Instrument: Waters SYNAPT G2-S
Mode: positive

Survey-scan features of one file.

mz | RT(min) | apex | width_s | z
711.462 | 12.04 | 7.5e2 | 33 | -
669.438 | 12.04 | 7.4e2 | 24 | -
750.988 | 12.04 | 7.3e2 | 29 | 2
731.465 | 12.10 | 1.6e3 | 33 | -
738.472 | 12.10 | 1.2e3 | 33 | -
790.492 | 12.10 | 1.2e3 | 37 | -
761.501 | 12.10 | 1.1e3 | 42 | -
781.487 | 12.10 | 8.0e2 | 42 | -
720.469 | 12.10 | 7.7e2 | 28 | -
691.453 | 12.10 | 7.4e2 | 25 | -
744.587 | 12.18 | 1.4e3 | 54 | -
712.458 | 12.18 | 1.1e3 | 28 | -
729.478 | 12.18 | 1.0e3 | 15 | -
800.499 | 12.18 | 9.7e2 | 40 | -
382.315 | 12.18 | 9.5e2 | 32 | -
701.454 | 12.18 | 8.3e2 | 57 | -
759.504 | 12.18 | 8.0e2 | 49 | -
838.624 | 12.18 | 7.1e2 | 54 | -
199.180 | 12.18 | 6.8e2 | 69 | -
841.537 | 12.18 | 6.1e2 | 49 | -
836.618 | 12.23 | 1.4e3 | 21 | -
803.511 | 12.23 | 1.4e3 | 29 | -
800.528 | 12.23 | 1.2e3 | 44 | -
761.970 | 12.23 | 7.4e2 | 54 | -
775.510 | 12.23 | 6.4e2 | 20 | -
685.424 | 12.31 | 1.2e3 | 28 | -
834.528 | 12.31 | 1.0e3 | 54 | -
261.109 | 12.37 | 8.3e2 | 28 | -
213.145 | 12.37 | 6.7e2 | 40 | -
820.577 | 12.45 | 9.1e2 | 45 | 2
796.572 | 12.51 | 1.6e3 | 32 | -
723.490 | 12.57 | 1.6e3 | 37 | -
783.065 | 12.57 | 1.5e3 | 33 | -
174.128 | 12.57 | 6.4e2 | 69 | -
771.515 | 12.57 | 5.6e2 | 40 | -
792.547 | 12.65 | 1.1e3 | 42 | -
796.083 | 12.65 | 8.6e2 | 28 | -
738.482 | 12.65 | 6.6e2 | 37 | -
836.535 | 12.65 | 6.4e2 | 20 | -
770.497 | 12.65 | 6.1e2 | 17 | -
816.533 | 12.65 | 5.3e2 | 20 | -
139.123 | 12.65 | 4.1e2 | 20 | -
842.054 | 12.71 | 5.8e2 | 35 | -
821.531 | 12.79 | 1.1e3 | 28 | -
723.479 | 12.79 | 5.8e2 | 20 | -
815.533 | 12.79 | 5.0e2 | 28 | -
832.058 | 12.93 | 5.2e2 | 25 | -
818.497 | 12.98 | 8.6e2 | 17 | -
806.511 | 12.98 | 8.6e2 | 20 | -
786.511 | 12.98 | 6.7e2 | 15 | -
800.519 | 13.12 | 9.5e2 | 37 | -
782.497 | 13.12 | 7.0e2 | 49 | -
230.140 | 13.32 | 1.7e3 | 29 | -
725.561 | 13.32 | 8.7e2 | 41 | -
764.531 | 13.40 | 1.4e3 | 38 | -
127.979 | 13.61 | 1.1e3 | 25 | -
109.960 | 13.61 | 7.4e2 | 13 | -
272.878 | 13.61 | 6.2e2 | 21 | -
184.884 | 13.67 | 1.0e3 | 28 | -
156.889 | 13.67 | 1.0e3 | 21 | -
160.949 | 13.67 | 6.2e2 | 20 | -
194.117 | 13.67 | 6.0e2 | 79 | -
110.976 | 13.67 | 3.4e2 | 36 | -
217.859 | 13.81 | 1.7e3 | 48 | -
197.917 | 13.81 | 6.2e2 | 40 | -
291.860 | 13.81 | 5.7e2 | 45 | -
323.830 | 13.81 | 4.0e2 | 36 | -
130.008 | 13.81 | 2.7e2 | 56 | -
160.963 | 13.81 | 2.6e2 | 16 | -
271.891 | 13.81 | 2.4e2 | 25 | -
173.869 | 13.89 | 8.9e2 | 52 | -
149.955 | 13.89 | 8.5e2 | 23 | -
242.888 | 13.89 | 8.1e2 | 28 | -
196.410 | 13.89 | 7.5e2 | 16 | -
145.930 | 13.89 | 6.1e2 | 36 | -
131.974 | 13.89 | 5.5e2 | 28 | -
211.926 | 13.89 | 5.2e2 | 28 | -
104.958 | 13.89 | 5.0e2 | 28 | -
347.814 | 13.89 | 4.2e2 | 33 | -
214.895 | 13.89 | 4.2e2 | 36 | -
127.457 | 13.89 | 3.3e2 | 32 | -
348.885 | 13.95 | 1.0e3 | 71 | -
408.785 | 13.95 | 7.2e2 | 40 | -
219.897 | 13.95 | 7.0e2 | 25 | -
171.419 | 13.95 | 6.6e2 | 25 | -
136.462 | 13.95 | 5.6e2 | 32 | -
273.892 | 13.95 | 4.9e2 | 36 | -
196.886 | 13.95 | 4.2e2 | 56 | -
233.877 | 13.95 | 3.7e2 | 40 | -
185.892 | 13.95 | 3.6e2 | 48 | -
235.870 | 13.95 | 3.3e2 | 48 | -
215.904 | 13.95 | 3.2e2 | 23 | -
336.859 | 13.95 | 3.0e2 | 35 | -
204.948 | 13.95 | 3.0e2 | 51 | -
153.921 | 13.95 | 2.9e2 | 23 | -
231.890 | 13.95 | 2.9e2 | 28 | -
189.863 | 13.95 | 2.9e2 | 20 | -
128.951 | 13.95 | 2.6e2 | 56 | -
297.872 | 13.95 | 2.5e2 | 25 | -
190.872 | 13.95 | 1.8e2 | 28 | -
411.755 | 14.00 | 1.7e3 | 53 | -
303.882 | 14.00 | 1.6e3 | 56 | -
135.992 | 14.00 | 1.4e3 | 56 | -
453.782 | 14.00 | 9.3e2 | 40 | -
412.759 | 14.00 | 9.0e2 | 56 | -
128.971 | 14.00 | 6.9e2 | 20 | -
260.860 | 14.00 | 5.2e2 | 48 | -
174.877 | 14.00 | 4.7e2 | 44 | -
187.405 | 14.00 | 4.5e2 | 28 | -
151.945 | 14.00 | 4.3e2 | 20 | -
261.853 | 14.00 | 3.7e2 | 36 | -
305.864 | 14.00 | 3.4e2 | 64 | -
284.320 | 14.00 | 2.6e2 | 23 | -
399.797 | 14.00 | 2.6e2 | 25 | -
339.831 | 14.00 | 2.5e2 | 35 | -
159.964 | 14.00 | 2.5e2 | 43 | -
198.901 | 14.00 | 2.5e2 | 23 | -
231.959 | 14.00 | 2.4e2 | 16 | -
170.927 | 14.00 | 2.2e2 | 44 | -
209.943 | 14.08 | 1.3e3 | 33 | -
216.933 | 14.08 | 6.6e2 | 43 | -
252.872 | 14.08 | 4.0e2 | 36 | -
402.808 | 14.08 | 3.8e2 | 56 | -
262.355 | 14.08 | 3.7e2 | 35 | -
234.379 | 14.08 | 3.1e2 | 32 | -
192.920 | 14.08 | 3.0e2 | 60 | -
259.864 | 14.08 | 2.8e2 | 56 | -
201.406 | 14.08 | 1.5e2 | 36 | -
248.358 | 14.14 | 6.0e2 | 23 | -
409.759 | 14.14 | 5.5e2 | 28 | -
210.409 | 14.14 | 5.4e2 | 25 | -
379.784 | 14.14 | 4.6e2 | 53 | -
365.106 | 14.14 | 4.4e2 | 36 | -
331.884 | 14.14 | 3.3e2 | 28 | -
313.844 | 14.14 | 3.3e2 | 35 | -
489.731 | 14.14 | 2.8e2 | 36 | -
247.887 | 14.22 | 7.7e2 | 28 | -
240.390 | 14.22 | 7.5e2 | 35 | -
276.884 | 14.22 | 5.4e2 | 28 | -
229.882 | 14.22 | 3.5e2 | 48 | -
311.835 | 14.22 | 3.3e2 | 36 | -
232.867 | 14.22 | 3.0e2 | 40 | -
172.922 | 14.22 | 2.5e2 | 41 | -
107.950 | 14.22 | 2.2e2 | 28 | -
263.859 | 14.28 | 5.7e2 | 36 | -
336.806 | 14.28 | 4.1e2 | 20 | -
278.844 | 14.28 | 3.4e2 | 44 | -
328.839 | 14.28 | 2.9e2 | 36 | -
169.919 | 14.28 | 2.6e2 | 36 | -
189.935 | 14.28 | 2.4e2 | 36 | -
264.346 | 14.28 | 2.2e2 | 35 | -
349.887 | 14.28 | 1.5e2 | 31 | -
251.899 | 14.36 | 1.0e3 | 25 | -
168.924 | 14.36 | 4.6e2 | 61 | -
311.937 | 14.36 | 4.6e2 | 28 | -
270.884 | 14.36 | 2.9e2 | 33 | -
201.907 | 14.36 | 2.2e2 | 28 | -
240.896 | 14.36 | 2.1e2 | 23 | -
259.885 | 14.36 | 1.8e2 | 31 | -
168.917 | 14.41 | 6.8e2 | 28 | -
228.885 | 14.41 | 4.9e2 | 35 | -
219.936 | 14.41 | 4.8e2 | 23 | -
257.884 | 14.41 | 2.4e2 | 20 | -
131.968 | 14.47 | 4.1e2 | 36 | -
412.752 | 14.47 | 3.8e2 | 25 | -
355.802 | 14.47 | 3.5e2 | 53 | -
114.959 | 14.47 | 2.5e2 | 36 | -
247.862 | 14.47 | 2.1e2 | 28 | -
288.922 | 14.69 | 3.4e2 | 20 | -
